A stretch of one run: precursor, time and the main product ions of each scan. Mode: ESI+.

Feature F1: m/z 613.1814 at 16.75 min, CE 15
No.,M/Z,norm. int.
1,357.066,100
2,266.998,68
3,268.001,49
4,283.047,43
5,268.999,41
6,222.088,41
7,402.982,36
8,221.086,33
9,355.067,30
10,356.072,28

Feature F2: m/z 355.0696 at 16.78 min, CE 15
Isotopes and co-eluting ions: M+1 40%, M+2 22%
No.,M/Z,norm. int.
1,266.998,100
2,250.969,36
3,324.988,16
4,267.999,16
5,251.967,12
6,268.991,11
7,222.933,10
8,178.965,8
9,341.021,7
10,133.997,7

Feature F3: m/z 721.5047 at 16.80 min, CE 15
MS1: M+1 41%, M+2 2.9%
No.,M/Z,norm. int.
1,721.503,100
2,520.959,57
3,396.423,55
4,417.402,50
5,212.108,46
6,209.896,44
7,291.270,44
8,253.219,38
9,175.135,35
10,191.156,33

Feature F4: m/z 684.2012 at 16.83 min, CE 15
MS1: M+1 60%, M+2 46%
No.,M/Z,norm. int.
1,341.018,100
2,429.088,62
3,221.085,40
4,342.018,35
5,207.033,34
6,355.070,33
7,147.067,30
8,266.999,29
9,281.050,25
10,430.089,24

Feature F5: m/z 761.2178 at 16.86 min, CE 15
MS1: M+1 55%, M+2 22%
No.,M/Z,norm. int.
1,281.051,100
2,283.048,69
3,282.052,65
4,341.018,38
5,343.017,36
6,221.085,36
7,147.066,31
8,207.032,26
9,284.048,26
10,431.086,25

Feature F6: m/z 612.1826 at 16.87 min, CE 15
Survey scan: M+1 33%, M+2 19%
No.,M/Z,norm. int.
1,356.074,100
2,357.068,99
3,266.999,84
4,355.069,74
5,268.995,72
6,281.050,69
7,356.066,68
8,221.084,60
9,282.050,55
10,283.045,50

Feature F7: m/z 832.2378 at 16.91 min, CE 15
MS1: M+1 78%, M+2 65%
No.,M/Z,norm. int.
1,355.070,100
2,281.051,65
3,221.084,46
4,356.071,33
5,266.999,29
6,341.017,24
7,282.053,21
8,207.032,16
9,147.066,16
10,326.965,13

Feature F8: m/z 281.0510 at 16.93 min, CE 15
No.,M/Z,norm. int.
1,265.018,100
2,250.969,58
3,248.990,56
4,281.053,48
5,205.018,44
6,191.002,38
7,266.998,38
8,203.002,28
9,178.962,27
10,248.984,24

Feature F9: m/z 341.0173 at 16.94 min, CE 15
No.,M/Z,norm. int.
1,240.233,100
2,326.970,40
3,324.983,38
4,240.227,36
5,241.237,32
6,326.982,22
7,324.992,17
8,296.918,15
9,326.960,15
10,226.224,13

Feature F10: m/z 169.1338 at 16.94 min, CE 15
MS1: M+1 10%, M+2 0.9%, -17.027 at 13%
No.,M/Z,norm. int.
1,154.074,100
2,169.134,97
3,123.118,62
4,151.091,61
5,151.935,54
6,131.058,43
7,127.088,41

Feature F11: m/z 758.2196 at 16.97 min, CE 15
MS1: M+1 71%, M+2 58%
No.,M/Z,norm. int.
1,281.051,100
2,341.018,49
3,221.085,30
4,282.051,27
5,147.066,22
6,207.033,19
7,326.966,18
8,355.068,15
9,283.048,14
10,415.035,14

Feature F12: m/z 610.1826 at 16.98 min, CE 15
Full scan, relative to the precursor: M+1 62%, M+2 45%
No.,M/Z,norm. int.
1,355.069,100
2,266.999,91
3,281.051,60
4,221.085,55
5,356.070,41
6,147.066,36
7,400.985,26
8,357.067,21
9,267.999,19
10,326.967,14

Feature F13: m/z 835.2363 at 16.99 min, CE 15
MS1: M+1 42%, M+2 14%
No.,M/Z,norm. int.
1,355.070,100
2,356.072,83
3,281.051,76
4,357.070,71
5,221.085,54
6,283.050,39
7,282.050,39
8,266.999,36
9,341.017,34
10,147.067,30

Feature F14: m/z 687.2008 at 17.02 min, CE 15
No.,M/Z,norm. int.
1,343.015,100
2,341.018,50
3,342.017,48
4,207.032,39
5,431.085,39
6,344.012,31
7,221.085,27
8,326.983,21
9,432.088,21
10,268.996,21

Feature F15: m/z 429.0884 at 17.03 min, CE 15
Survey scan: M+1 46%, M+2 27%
No.,M/Z,norm. int.
1,341.017,100
2,326.965,82
3,147.068,46
4,311.297,41
5,324.981,41
6,149.045,39
7,148.066,29
8,342.013,24
9,344.977,22
10,325.990,21

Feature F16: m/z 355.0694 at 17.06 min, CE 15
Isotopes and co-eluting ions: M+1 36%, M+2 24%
No.,M/Z,norm. int.
1,267.000,100
2,250.967,58
3,324.987,14
4,267.995,12
5,222.937,11
6,251.967,10
7,326.965,9
8,252.962,8
9,252.970,7
10,268.003,7

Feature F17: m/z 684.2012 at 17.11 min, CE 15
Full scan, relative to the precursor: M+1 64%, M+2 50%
No.,M/Z,norm. int.
1,341.017,100
2,429.087,49
3,355.069,39
4,221.084,38
5,207.032,37
6,342.017,35
7,266.999,30
8,281.051,24
9,430.087,23
10,147.066,22

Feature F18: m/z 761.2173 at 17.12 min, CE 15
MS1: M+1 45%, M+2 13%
No.,M/Z,norm. int.
1,283.049,100
2,281.051,99
3,343.016,42
4,221.085,41
5,147.066,41
6,282.054,36
7,282.047,32
8,342.020,28
9,761.216,26
10,266.999,24

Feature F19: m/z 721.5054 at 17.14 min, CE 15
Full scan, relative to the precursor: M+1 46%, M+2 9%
No.,M/Z,norm. int.
1,199.763,100
2,117.091,8
3,706.689,8
4,414.167,8
5,429.080,7
6,266.999,6
7,695.597,6
8,148.038,6
9,171.140,6
10,339.322,6

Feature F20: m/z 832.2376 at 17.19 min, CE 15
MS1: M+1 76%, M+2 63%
No.,M/Z,norm. int.
1,355.069,100
2,281.050,72
3,221.084,57
4,356.070,43
5,267.000,38
6,341.017,31
7,147.066,23
8,282.050,21
9,207.033,20
10,832.239,17

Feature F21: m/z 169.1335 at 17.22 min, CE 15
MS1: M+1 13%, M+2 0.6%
No.,M/Z,norm. int.
1,141.070,100
2,125.050,83
3,117.053,80
4,108.058,80
5,102.913,77
6,139.156,77
7,111.055,63
8,114.063,47

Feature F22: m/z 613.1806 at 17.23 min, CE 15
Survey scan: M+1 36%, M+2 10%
No.,M/Z,norm. int.
1,357.067,100
2,267.000,61
3,322.893,53
4,283.047,48
5,268.999,45
6,356.075,35
7,358.068,31
8,267.998,30
9,223.083,29
10,355.072,27

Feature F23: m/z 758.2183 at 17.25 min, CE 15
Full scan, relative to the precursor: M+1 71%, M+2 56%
No.,M/Z,norm. int.
1,281.051,100
2,341.017,46
3,221.085,25
4,282.052,24
5,147.066,23
6,355.069,20
7,326.965,18
8,342.017,17
9,207.033,17
10,429.087,16

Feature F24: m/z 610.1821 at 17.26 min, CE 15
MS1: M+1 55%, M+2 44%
No.,M/Z,norm. int.
1,355.069,100
2,266.998,60
3,221.085,52
4,281.051,46
5,356.070,31
6,357.066,20
7,400.983,18
8,267.999,16
9,147.066,16
10,268.996,10

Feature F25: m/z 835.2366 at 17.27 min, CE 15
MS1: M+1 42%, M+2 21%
No.,M/Z,norm. int.
1,355.068,100
2,357.067,98
3,356.070,97
4,221.084,95
5,281.051,86
6,282.052,68
7,266.999,48
8,283.047,42
9,223.081,36
10,147.066,30

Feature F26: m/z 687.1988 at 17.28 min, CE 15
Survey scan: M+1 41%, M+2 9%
No.,M/Z,norm. int.
1,343.016,100
2,342.018,77
3,431.085,62
4,341.017,62
5,357.067,59
6,207.031,54
7,221.084,46
8,147.067,37
9,344.014,37
10,267.000,31

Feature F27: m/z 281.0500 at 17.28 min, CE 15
No.,M/Z,norm. int.
1,248.986,100
2,250.966,78
3,202.051,63
4,265.019,53
5,249.990,50
6,205.017,43
7,248.994,37
8,203.000,31
9,250.981,29
10,191.000,27

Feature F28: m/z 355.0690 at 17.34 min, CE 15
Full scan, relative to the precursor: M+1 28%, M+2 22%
No.,M/Z,norm. int.
1,266.999,100
2,250.966,81
3,222.935,44
4,324.989,36
5,341.017,21
6,250.973,20
7,326.966,20
8,268.996,19
9,184.112,19
10,178.967,18

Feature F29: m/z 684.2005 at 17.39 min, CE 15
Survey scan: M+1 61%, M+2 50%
No.,M/Z,norm. int.
1,341.017,100
2,429.088,48
3,221.084,44
4,207.033,35
5,355.071,33
6,342.019,30
7,266.998,28
8,281.052,22
9,147.066,21
10,430.089,20

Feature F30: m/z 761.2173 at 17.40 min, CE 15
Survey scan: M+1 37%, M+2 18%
No.,M/Z,norm. int.
1,281.052,100
2,283.048,80
3,282.052,69
4,147.066,31
5,341.017,28
6,343.015,28
7,221.086,26
8,342.019,26
9,761.224,21
10,371.859,21

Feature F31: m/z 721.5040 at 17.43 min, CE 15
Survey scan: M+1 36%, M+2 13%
No.,M/Z,norm. int.
1,721.504,100
2,548.160,68
3,438.279,52
4,468.374,52
5,450.353,51
6,605.234,51
7,113.049,50
8,655.583,50
9,661.357,48
10,257.245,46

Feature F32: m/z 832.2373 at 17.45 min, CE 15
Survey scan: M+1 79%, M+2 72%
No.,M/Z,norm. int.
1,355.069,100
2,281.051,71
3,221.085,51
4,266.999,35
5,356.070,33
6,341.017,28
7,207.032,21
8,147.066,19
9,282.052,18
10,357.067,15

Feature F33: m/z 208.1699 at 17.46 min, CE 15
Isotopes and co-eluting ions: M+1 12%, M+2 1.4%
No.,M/Z,norm. int.
1,208.169,100
2,192.139,99
3,193.146,57
4,178.124,36
5,162.091,15
6,176.107,13
7,177.116,13
8,163.097,9
9,122.061,6
10,178.118,6

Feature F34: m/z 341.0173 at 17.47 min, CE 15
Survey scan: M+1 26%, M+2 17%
No.,M/Z,norm. int.
1,326.965,100
2,240.231,64
3,289.973,41
4,240.236,27
5,241.234,24
6,324.986,23
7,296.920,22
8,272.960,15
9,327.971,12
10,296.302,11

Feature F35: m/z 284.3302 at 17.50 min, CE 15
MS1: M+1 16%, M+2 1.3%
No.,M/Z,norm. int.
1,284.330,100
2,250.969,16
3,178.966,12
4,252.949,11
5,266.999,8
6,268.979,8
7,188.112,6
8,180.942,6
9,124.096,5
10,248.989,5

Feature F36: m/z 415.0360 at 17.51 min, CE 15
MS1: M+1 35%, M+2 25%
No.,M/Z,norm. int.
1,326.965,100
2,327.966,35
3,328.964,16
4,327.974,8
5,415.032,8
6,400.979,7
7,188.156,6
8,328.955,6
9,329.970,6
10,400.992,5

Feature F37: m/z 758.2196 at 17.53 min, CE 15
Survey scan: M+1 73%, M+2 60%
No.,M/Z,norm. int.
1,281.051,100
2,341.017,46
3,282.051,27
4,147.066,22
5,221.084,22
6,207.033,19
7,326.965,19
8,355.070,17
9,342.018,14
10,429.088,14

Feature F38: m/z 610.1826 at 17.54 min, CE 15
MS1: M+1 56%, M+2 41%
No.,M/Z,norm. int.
1,355.070,100
2,266.999,62
3,221.085,52
4,281.052,46
5,356.070,33
6,400.984,29
7,147.066,21
8,357.067,18
9,282.053,14
10,268.001,14

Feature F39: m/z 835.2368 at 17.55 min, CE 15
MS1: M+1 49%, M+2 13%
No.,M/Z,norm. int.
1,357.066,100
2,355.071,91
3,281.051,70
4,221.084,58
5,283.049,58
6,356.074,51
7,356.065,44
8,358.066,40
9,222.085,40
10,341.016,34

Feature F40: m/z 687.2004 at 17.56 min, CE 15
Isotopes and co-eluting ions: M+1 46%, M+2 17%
No.,M/Z,norm. int.
1,341.017,100
2,343.015,99
3,207.032,68
4,342.021,65
5,343.022,38
6,344.016,37
7,147.066,37
8,281.053,37
9,431.090,36
10,267.003,34

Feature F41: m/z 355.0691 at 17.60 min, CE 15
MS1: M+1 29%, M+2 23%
No.,M/Z,norm. int.
1,266.999,100
2,250.967,76
3,324.987,30
4,222.935,29
5,267.997,25
6,326.969,15
7,252.964,15
8,178.965,14
9,268.007,13
10,269.003,11

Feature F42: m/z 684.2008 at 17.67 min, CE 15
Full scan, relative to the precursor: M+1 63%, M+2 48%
No.,M/Z,norm. int.
1,341.017,100
2,429.089,43
3,221.085,37
4,355.069,36
5,342.018,32
6,207.033,31
7,266.999,27
8,430.087,21
9,281.051,20
10,147.066,19

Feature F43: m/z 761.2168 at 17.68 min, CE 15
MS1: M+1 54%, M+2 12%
No.,M/Z,norm. int.
1,281.050,100
2,283.050,70
3,282.051,60
4,342.018,45
5,341.019,42
6,147.066,36
7,221.084,35
8,343.015,28
9,207.032,27
10,283.042,24

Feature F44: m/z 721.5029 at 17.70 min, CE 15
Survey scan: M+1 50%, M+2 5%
No.,M/Z,norm. int.
1,342.336,100
2,721.503,99
3,694.507,68
4,112.077,41
5,687.100,37
6,191.120,31
7,327.281,31
8,257.102,28
9,266.997,28
10,694.596,28

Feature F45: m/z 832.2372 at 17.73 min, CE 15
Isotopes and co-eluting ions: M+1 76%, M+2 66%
No.,M/Z,norm. int.
1,355.069,100
2,281.050,74
3,221.084,45
4,267.000,39
5,356.069,33
6,341.017,30
7,207.032,21
8,357.067,18
9,147.067,17
10,282.052,17

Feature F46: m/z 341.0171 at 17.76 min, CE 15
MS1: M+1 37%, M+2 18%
No.,M/Z,norm. int.
1,240.234,100
2,326.965,38
3,324.982,21
4,296.294,20
5,325.952,13
6,327.967,13
7,241.240,13
8,259.186,13
9,325.985,11
10,324.992,9

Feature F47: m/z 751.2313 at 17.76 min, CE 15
No.,M/Z,norm. int.
1,144.103,100
2,668.568,94
3,227.200,82
4,624.996,72
5,475.379,70
6,732.727,63
7,456.372,61
8,542.112,59
9,607.386,59
10,154.125,58

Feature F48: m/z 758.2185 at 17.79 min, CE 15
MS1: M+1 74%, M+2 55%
No.,M/Z,norm. int.
1,281.051,100
2,341.017,41
3,221.084,26
4,282.051,23
5,355.069,18
6,147.066,17
7,207.032,17
8,429.088,16
9,415.037,16
10,326.966,16

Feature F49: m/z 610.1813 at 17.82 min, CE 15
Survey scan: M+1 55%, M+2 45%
No.,M/Z,norm. int.
1,355.070,100
2,266.999,74
3,221.084,55
4,281.049,44
5,356.070,40
6,268.001,23
7,281.056,22
8,147.065,20
9,400.983,19
10,326.966,18

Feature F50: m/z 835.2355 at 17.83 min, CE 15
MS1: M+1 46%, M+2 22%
No.,M/Z,norm. int.
1,355.070,100
2,357.067,99
3,356.069,88
4,221.085,87
5,282.052,67
6,283.048,65
7,281.053,58
8,147.067,46
9,266.999,42
10,222.086,34

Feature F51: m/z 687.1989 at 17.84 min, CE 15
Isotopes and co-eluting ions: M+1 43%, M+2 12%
No.,M/Z,norm. int.
1,343.013,100
2,341.018,92
3,342.017,81
4,431.083,65
5,266.999,53
6,147.067,50
7,357.064,49
8,221.083,49
9,207.033,49
10,432.085,45

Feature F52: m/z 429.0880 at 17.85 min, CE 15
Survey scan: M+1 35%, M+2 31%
No.,M/Z,norm. int.
1,341.019,100
2,311.295,94
3,326.968,60
4,324.988,53
5,147.066,49
6,341.011,40
7,342.018,36
8,312.297,32
9,311.288,30
10,343.012,22

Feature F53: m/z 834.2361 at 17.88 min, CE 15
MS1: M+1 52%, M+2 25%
No.,M/Z,norm. int.
1,281.051,100
2,355.069,96
3,356.070,89
4,221.084,70
5,357.067,52
6,282.051,50
7,266.999,48
8,283.048,36
9,147.066,35
10,222.084,22

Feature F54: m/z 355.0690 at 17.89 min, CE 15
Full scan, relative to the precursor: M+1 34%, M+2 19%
No.,M/Z,norm. int.
1,266.998,100
2,250.969,32
3,268.996,17
4,250.964,16
5,267.999,16
6,324.988,12
7,339.184,10
8,222.938,8
9,268.978,7
10,178.965,6

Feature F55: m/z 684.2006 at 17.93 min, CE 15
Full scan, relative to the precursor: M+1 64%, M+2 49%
No.,M/Z,norm. int.
1,341.017,100
2,429.087,51
3,355.070,40
4,221.084,40
5,207.033,38
6,266.999,29
7,430.089,24
8,281.050,24
9,147.066,24
10,342.021,23

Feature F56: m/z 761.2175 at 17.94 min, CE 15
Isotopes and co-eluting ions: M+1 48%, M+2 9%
No.,M/Z,norm. int.
1,281.051,100
2,283.048,89
3,343.015,56
4,282.055,46
5,221.083,44
6,147.066,43
7,282.047,39
8,341.017,36
9,342.016,35
10,207.032,34

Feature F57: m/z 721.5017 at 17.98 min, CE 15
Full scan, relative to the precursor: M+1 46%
No.,M/Z,norm. int.
1,696.517,100
2,194.162,83
3,426.377,82
4,721.506,78
5,505.888,74
6,704.725,68
7,283.264,65
8,381.464,65
9,660.795,57
10,236.149,54

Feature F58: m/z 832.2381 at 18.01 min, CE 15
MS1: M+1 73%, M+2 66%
No.,M/Z,norm. int.
1,355.070,100
2,281.051,66
3,221.084,51
4,356.070,33
5,266.998,29
6,341.017,29
7,147.066,21
8,207.033,18
9,282.051,17
10,832.240,16

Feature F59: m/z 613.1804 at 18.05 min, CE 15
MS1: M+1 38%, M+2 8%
No.,M/Z,norm. int.
1,265.131,100
2,357.067,82
3,355.069,40
4,402.981,29
5,268.994,27
6,282.050,24
7,221.083,24
8,268.004,24
9,283.052,23
10,223.080,23

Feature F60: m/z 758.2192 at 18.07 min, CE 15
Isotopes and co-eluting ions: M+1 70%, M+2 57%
No.,M/Z,norm. int.
1,281.051,100
2,341.017,43
3,221.085,26
4,147.066,23
5,282.052,21
6,207.032,18
7,326.965,17
8,355.070,16
9,415.035,15
10,283.049,14

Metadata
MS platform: Waters SYNAPT G2-S
